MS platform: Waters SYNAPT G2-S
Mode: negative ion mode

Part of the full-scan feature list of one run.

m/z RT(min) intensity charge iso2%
328.858 5.12 1.2e3 - -
309.130 5.12 1.1e3 - -
438.968 5.12 1.1e3 - -
241.882 5.12 1.0e3 - -
152.917 5.12 1.0e3 - -
391.146 5.12 5.5e2 - -
118.927 5.12 4.4e2 - -
254.916 5.18 3.0e3 - -
431.224 5.18 3.0e3 - -
180.912 5.18 2.3e3 - -
397.092 5.18 2.3e3 - -
174.956 5.18 1.9e3 - -
248.899 5.18 1.5e3 - -
301.201 5.18 1.2e3 - -
239.902 5.18 9.5e2 - -
322.902 5.18 9.0e2 - -
231.013 5.18 8.5e2 - -
322.841 5.18 7.7e2 - -
276.846 5.18 7.2e2 - -
515.071 5.18 6.9e2 - -
152.895 5.18 6.2e2 - -
197.892 5.18 5.2e2 - -
313.105 5.18 5.1e2 - -
443.188 5.26 3.9e3 - -
321.089 5.26 3.6e3 - -
254.139 5.26 3.2e3 - -
211.097 5.26 2.8e3 - -
341.105 5.26 7.4e2 - -
444.193 5.32 4.5e3 - -
401.140 5.32 1.9e3 - -
328.069 5.32 1.1e3 - -
330.136 5.32 1.1e3 - -
541.022 5.32 9.6e2 - -
225.149 5.32 8.1e2 - -
376.994 5.32 6.2e2 - -
400.138 5.32 6.1e2 - -
456.142 5.40 4.8e3 - -
285.064 5.40 3.5e3 - -
425.211 5.40 3.0e3 - -
455.149 5.40 2.6e3 - -
845.285 5.40 2.2e3 - -
441.175 5.40 2.1e3 - -
461.103 5.40 1.7e3 - -
409.145 5.40 1.6e3 - -
256.039 5.40 1.3e3 - -
345.039 5.40 1.2e3 - -
300.089 5.40 1.2e3 - -
283.025 5.40 9.9e2 - -
364.176 5.40 9.7e2 - -
527.080 5.40 9.3e2 - -
583.105 5.40 9.1e2 - -
318.039 5.40 7.8e2 - -
459.219 5.46 4.5e3 - -
359.168 5.46 3.3e3 - -
230.139 5.46 1.6e3 - -
359.066 5.46 1.3e3 - -
433.009 5.46 6.7e2 - -
549.157 5.46 4.8e2 - -
417.172 5.46 4.5e2 - -
838.378 5.52 4.0e3 - -
265.143 5.52 2.0e3 - -
463.249 5.52 1.6e3 - -
112.986 5.52 1.2e3 - -
145.930 5.52 9.6e2 - -
130.966 5.52 7.9e2 - -
223.132 5.52 6.0e2 - -
114.934 5.52 5.3e2 - -
367.172 5.60 3.4e3 - -
369.117 5.60 1.5e3 - -
336.144 5.60 1.2e3 - -
318.136 5.60 1.1e3 - -
481.132 5.60 9.4e2 - -
257.045 5.60 7.1e2 - -
413.177 5.66 4.2e3 - -
553.095 5.66 3.5e3 1 -
183.102 5.66 3.2e3 - -
333.154 5.66 3.2e3 - -
575.078 5.66 1.1e3 - -
373.033 5.66 9.0e2 - -
362.160 5.74 4.7e3 - -
155.108 5.74 4.6e3 - -
199.097 5.74 2.4e3 - -
535.046 5.74 1.9e3 1 -
137.097 5.74 1.6e3 - -
497.065 5.74 1.6e3 - -
588.204 5.74 9.9e2 - -
477.094 5.74 9.5e2 - -
473.142 5.74 9.5e2 - -
124.007 5.74 4.1e2 - -
239.091 5.80 4.4e3 - -
332.151 5.80 2.8e3 - -
486.174 5.80 2.7e3 - -
283.153 5.80 2.3e3 - -
298.128 5.80 2.1e3 - -
407.168 5.80 1.9e3 - -
397.182 5.80 1.9e3 - -
378.007 5.80 1.2e3 - -
397.144 5.80 1.2e3 - -
539.168 5.80 1.1e3 - -
365.158 5.80 9.3e2 - -
